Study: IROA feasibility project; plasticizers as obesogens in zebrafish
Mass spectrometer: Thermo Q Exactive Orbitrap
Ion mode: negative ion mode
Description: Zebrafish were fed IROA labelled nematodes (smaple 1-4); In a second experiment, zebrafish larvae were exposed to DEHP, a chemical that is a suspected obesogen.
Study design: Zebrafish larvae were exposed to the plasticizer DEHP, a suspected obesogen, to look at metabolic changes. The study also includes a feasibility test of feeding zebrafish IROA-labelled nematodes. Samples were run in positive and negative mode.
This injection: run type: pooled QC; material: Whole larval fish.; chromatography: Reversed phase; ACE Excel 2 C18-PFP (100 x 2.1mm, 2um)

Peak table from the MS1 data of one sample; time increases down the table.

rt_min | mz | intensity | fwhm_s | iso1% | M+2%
9.75 | 242.943 | 2.0e5 | 4 | 5 | -
9.75 | 248.960 | 9.3e4 | 8 | - | -
9.75 | 129.976 | 6.9e4 | 5 | - | -
9.75 | 104.954 | 6.3e4 | 10 | - | -
9.76 | 528.265 | 3.2e5 | 2 | 31 | 8
9.76 | 481.245 | 2.2e5 | 2 | 28 | 7
9.77 | 243.124 | 3.2e5 | 2 | 13 | -
9.77 | 217.017 | 8.8e4 | 2 | 10 | -
9.77 | 369.173 | 3.2e5 | 2 | 22 | 5
9.78 | 309.102 | 2.4e5 | 2 | 16 | -
9.78 | 133.065 | 8.2e4 | 2 | - | -
9.78 | 125.097 | 4.0e5 | 2 | 9 | -
9.78 | 581.257 | 8.0e4 | 2 | 34 | -
9.78 | 281.009 | 7.8e4 | 2 | - | -
9.79 | 279.613 | 4.9e5 | 2 | 34 | -
9.79 | 281.116 | 4.7e5 | 2 | 12 | 28
9.79 | 513.269 | 3.9e5 | 2 | 25 | 6
9.79 | 375.097 | 3.1e5 | 2 | 15 | -
9.79 | 381.115 | 2.8e5 | 2 | 16 | -
9.79 | 187.097 | 2.7e5 | 3 | 10 | -
9.79 | 303.099 | 2.6e5 | 2 | 15 | 35
9.79 | 427.180 | 1.5e5 | 2 | 32 | 11
9.79 | 345.181 | 1.1e5 | 2 | 34 | -
9.79 | 491.287 | 9.6e4 | 2 | 34 | -
9.79 | 289.145 | 6.7e4 | 3 | 14 | 53
9.79 | 443.085 | 6.7e4 | 3 | 16 | -
9.79 | 273.134 | 1.2e5 | 2 | 15 | -
9.80 | 252.044 | 3.1e5 | 2 | 10 | 6
9.81 | 481.189 | 1.0e5 | 2 | 25 | -
9.81 | 255.123 | 2.6e5 | 2 | 16 | -
9.81 | 161.024 | 8.9e4 | 2 | 11 | -
9.82 | 185.118 | 8.4e4 | 4 | 14 | -
9.82 | 92.025 | 7.1e4 | 12 | - | -
9.83 | 317.196 | 1.5e5 | 2 | 21 | -
9.83 | 349.088 | 8.5e4 | 2 | 16 | -
9.84 | 514.285 | 3.3e5 | 2 | 28 | 8
9.84 | 185.082 | 1.9e5 | 3 | 12 | -
9.84 | 259.119 | 1.8e5 | 2 | 15 | -
9.84 | 343.071 | 1.4e5 | 2 | 15 | -
9.84 | 402.212 | 1.1e5 | 2 | 20 | -
9.84 | 249.090 | 8.1e4 | 2 | 14 | 33
9.84 | 462.175 | 1.6e5 | 2 | 24 | 6
9.84 | 243.032 | 8.8e4 | 2 | 14 | -
9.84 | 189.114 | 8.4e4 | 15 | 12 | -
9.85 | 133.066 | 6.6e4 | 2 | - | -
9.85 | 177.128 | 2.8e5 | 2 | 15 | -
9.85 | 289.106 | 1.8e5 | 2 | 14 | -
9.85 | 179.071 | 1.7e5 | 2 | 10 | -
9.86 | 259.028 | 4.6e5 | 2 | 13 | 5
9.86 | 231.034 | 4.0e5 | 2 | 12 | 5
9.86 | 215.038 | 6.7e4 | 2 | - | -
9.86 | 160.842 | 9.1e4 | 3 | - | -
9.86 | 162.839 | 8.9e4 | 2 | - | -
9.86 | 441.182 | 1.5e5 | 2 | 39 | -
9.86 | 183.103 | 1.2e5 | 2 | 18 | -
9.87 | 425.215 | 4.7e5 | 2 | 21 | 5
9.87 | 285.065 | 4.4e5 | 2 | 16 | -
9.87 | 447.198 | 2.0e5 | 2 | 25 | -
9.87 | 201.409 | 1.7e5 | 2 | - | -
9.87 | 237.090 | 1.5e5 | 2 | 15 | 54
9.87 | 130.066 | 1.4e5 | 2 | - | -
9.87 | 200.812 | 1.3e5 | 1 | - | -
9.87 | 257.139 | 1.2e5 | 3 | 16 | -
9.87 | 259.072 | 1.1e5 | 2 | 8 | 34
9.87 | 463.160 | 9.8e4 | 2 | 19 | -
9.87 | 299.090 | 8.9e4 | 2 | - | -
9.87 | 139.113 | 8.7e4 | 2 | 7 | -
9.87 | 271.118 | 7.4e4 | 5 | - | -
9.87 | 469.180 | 7.2e4 | 2 | - | -
9.87 | 174.056 | 3.5e5 | 2 | 12 | -
9.87 | 353.054 | 1.0e5 | 2 | 8 | -
9.88 | 352.087 | 4.9e5 | 2 | 18 | -
9.88 | 498.289 | 9.0e4 | 2 | 29 | -
9.88 | 291.083 | 2.7e5 | 3 | 13 | -
9.88 | 88.988 | 1.0e5 | 8 | - | -
9.88 | 234.077 | 6.2e4 | 3 | - | -
9.88 | 275.024 | 8.3e4 | 2 | - | -
9.89 | 187.134 | 2.5e5 | 2 | 13 | -
9.89 | 214.144 | 2.3e5 | 3 | 12 | -
9.90 | 331.139 | 8.3e4 | 2 | 16 | -
9.90 | 397.180 | 4.3e5 | 2 | 26 | 32
9.90 | 475.194 | 1.9e5 | 2 | 28 | 6
9.90 | 307.028 | 9.1e4 | 2 | 18 | -
9.90 | 424.198 | 7.8e4 | 3 | - | -
9.91 | 293.101 | 6.4e4 | 3 | 21 | -
9.91 | 437.162 | 8.0e4 | 2 | 24 | 4
9.92 | 151.040 | 1.5e5 | 3 | 7 | -
9.92 | 190.928 | 1.2e5 | 17 | - | -
9.92 | 183.066 | 1.1e5 | 2 | 9 | -
9.92 | 112.999 | 7.5e4 | 9 | - | -
9.93 | 164.927 | 1.4e5 | 7 | - | -
9.93 | 146.939 | 1.0e5 | 17 | - | -
9.94 | 464.302 | 1.5e5 | 2 | 31 | 6
9.94 | 209.037 | 2.8e5 | 3 | 9 | -
9.94 | 169.087 | 1.7e5 | 2 | 11 | -
9.94 | 226.027 | 1.2e5 | 2 | - | -
9.94 | 146.961 | 1.0e5 | 18 | - | -
9.94 | 277.024 | 9.4e4 | 3 | 11 | -
9.94 | 199.008 | 7.6e4 | 3 | 10 | 38
9.94 | 313.120 | 6.2e4 | 2 | 23 | -
9.95 | 305.088 | 2.5e5 | 2 | 16 | -
9.95 | 193.050 | 7.2e4 | 2 | 9 | -
9.95 | 269.013 | 6.8e4 | 2 | 13 | 48
9.96 | 150.002 | 3.6e5 | 2 | 7 | 6
9.96 | 140.043 | 3.7e5 | 3 | - | -
9.96 | 259.028 | 1.4e5 | 2 | 13 | -
9.96 | 241.106 | 1.1e5 | 3 | 13 | -
9.97 | 227.038 | 3.9e5 | 2 | 12 | 7
9.97 | 526.249 | 8.8e4 | 2 | 36 | -
9.97 | 304.079 | 6.9e4 | 3 | - | -
9.97 | 236.089 | 3.2e5 | 2 | 12 | -
9.97 | 298.060 | 1.4e5 | 2 | 15 | 59
9.98 | 347.123 | 4.3e5 | 3 | 20 | -
9.98 | 222.001 | 2.3e5 | 3 | 10 | -
9.98 | 266.983 | 1.0e5 | 3 | 14 | -
9.98 | 178.051 | 8.7e4 | 2 | 16 | -
9.98 | 273.134 | 7.3e4 | 3 | - | -
9.98 | 272.999 | 3.1e5 | 2 | - | -
9.98 | 194.983 | 1.8e5 | 3 | 10 | 34
9.99 | 185.082 | 3.1e5 | 3 | 9 | -
9.99 | 331.139 | 2.4e5 | 2 | 17 | -
10.00 | 440.133 | 3.9e5 | 1 | 21 | -
10.00 | 214.144 | 3.6e5 | 2 | 13 | -
10.00 | 227.129 | 3.0e5 | 2 | - | -
10.00 | 273.171 | 1.2e5 | 2 | - | -
10.01 | 365.143 | 7.6e4 | 2 | - | -
10.01 | 411.081 | 6.4e4 | 3 | - | -
10.01 | 316.095 | 5.3e5 | 2 | 16 | 27
10.01 | 352.086 | 2.8e5 | 2 | 19 | -
10.01 | 206.352 | 1.4e5 | 1 | - | -
10.01 | 326.125 | 9.9e4 | 2 | - | -
10.01 | 319.129 | 7.9e4 | 4 | - | -
10.01 | 295.112 | 6.6e4 | 1 | - | -
10.02 | 886.334 | 3.0e5 | 2 | 48 | -
10.02 | 222.113 | 2.5e5 | 2 | 17 | -
10.02 | 360.101 | 1.7e5 | 2 | - | -
10.02 | 365.097 | 1.2e5 | 3 | 18 | -
10.02 | 599.201 | 7.6e4 | 2 | 31 | -
10.02 | 107.049 | 3.1e5 | 2 | - | -
10.02 | 880.321 | 1.5e5 | 2 | 53 | -
10.02 | 378.094 | 2.0e5 | 3 | - | -
10.02 | 239.093 | 1.8e5 | 2 | - | -
10.03 | 410.076 | 3.3e5 | 4 | - | -
10.03 | 645.199 | 1.3e5 | 3 | 35 | -
10.03 | 345.193 | 6.3e4 | 2 | - | -
10.03 | 162.839 | 6.2e4 | 2 | - | -
10.03 | 171.103 | 3.6e5 | 3 | 9 | -
10.03 | 338.078 | 2.4e5 | 4 | 15 | 37
10.03 | 161.022 | 1.1e5 | 2 | - | -
10.03 | 651.215 | 7.9e4 | 3 | - | -
10.03 | 92.025 | 7.4e4 | 10 | - | -
10.03 | 315.089 | 6.3e4 | 1 | - | -
10.04 | 416.092 | 2.2e5 | 4 | 20 | -
10.04 | 478.064 | 6.4e4 | 2 | - | -
10.04 | 228.160 | 2.2e5 | 2 | 15 | -
10.05 | 179.071 | 7.9e4 | 2 | 12 | -
10.05 | 225.113 | 3.7e5 | 2 | 12 | -
10.05 | 297.040 | 1.4e5 | 3 | 14 | -
10.05 | 185.118 | 8.1e4 | 2 | 12 | -
10.06 | 205.012 | 1.0e5 | 6 | - | -
10.06 | 371.190 | 9.8e4 | 2 | 22 | -
10.06 | 146.961 | 9.7e4 | 26 | - | -
10.06 | 281.622 | 8.1e4 | 2 | - | -
10.07 | 200.130 | 3.9e5 | 2 | 12 | -
10.07 | 92.025 | 6.9e4 | 3 | - | -
10.07 | 527.213 | 1.8e5 | 2 | 27 | 5
10.07 | 347.243 | 1.1e5 | 2 | 20 | -
10.08 | 403.197 | 1.2e5 | 2 | 23 | -
10.08 | 89.024 | 1.1e5 | 10 | - | -
10.08 | 158.979 | 8.7e4 | 42 | - | -
10.08 | 415.196 | 1.0e5 | 2 | 22 | -
10.09 | 353.123 | 7.6e4 | 2 | 17 | -
10.09 | 178.050 | 6.4e4 | 2 | 16 | -
10.09 | 361.140 | 1.4e5 | 2 | 21 | -
10.09 | 473.177 | 7.2e4 | 2 | 40 | 11
10.10 | 405.193 | 3.3e5 | 2 | 26 | 5
10.10 | 395.164 | 1.4e5 | 2 | 27 | 33
10.10 | 175.960 | 7.1e4 | 26 | - | -
10.11 | 257.139 | 3.3e5 | 3 | 15 | -
10.11 | 242.943 | 2.1e5 | 24 | - | -
10.11 | 205.051 | 7.7e4 | 2 | 8 | -
10.12 | 164.927 | 1.3e5 | 25 | - | -
10.14 | 371.190 | 2.6e5 | 2 | 24 | 6
10.14 | 239.129 | 1.1e5 | 3 | 14 | -
10.15 | 213.114 | 2.1e5 | 6 | - | -
10.15 | 319.050 | 6.6e4 | 2 | 16 | -
10.15 | 257.080 | 4.1e5 | 2 | 15 | 2
10.15 | 281.103 | 3.7e5 | 2 | 17 | 2
10.16 | 227.129 | 1.8e5 | 3 | 14 | -
10.17 | 273.134 | 3.4e5 | 2 | 13 | -
10.17 | 92.025 | 6.6e4 | 3 | - | -
10.18 | 104.954 | 6.6e4 | 24 | - | -
10.19 | 488.193 | 8.6e4 | 3 | 30 | 4
10.19 | 367.130 | 6.6e4 | 2 | 21 | -
10.19 | 269.139 | 6.5e4 | 3 | 14 | -
10.20 | 234.984 | 8.8e4 | 2 | 10 | 37
10.20 | 313.165 | 1.0e5 | 2 | 20 | -
10.20 | 271.154 | 7.9e4 | 2 | 15 | -
10.20 | 183.103 | 7.8e4 | 4 | - | -
10.20 | 245.139 | 6.5e4 | 6 | 17 | -
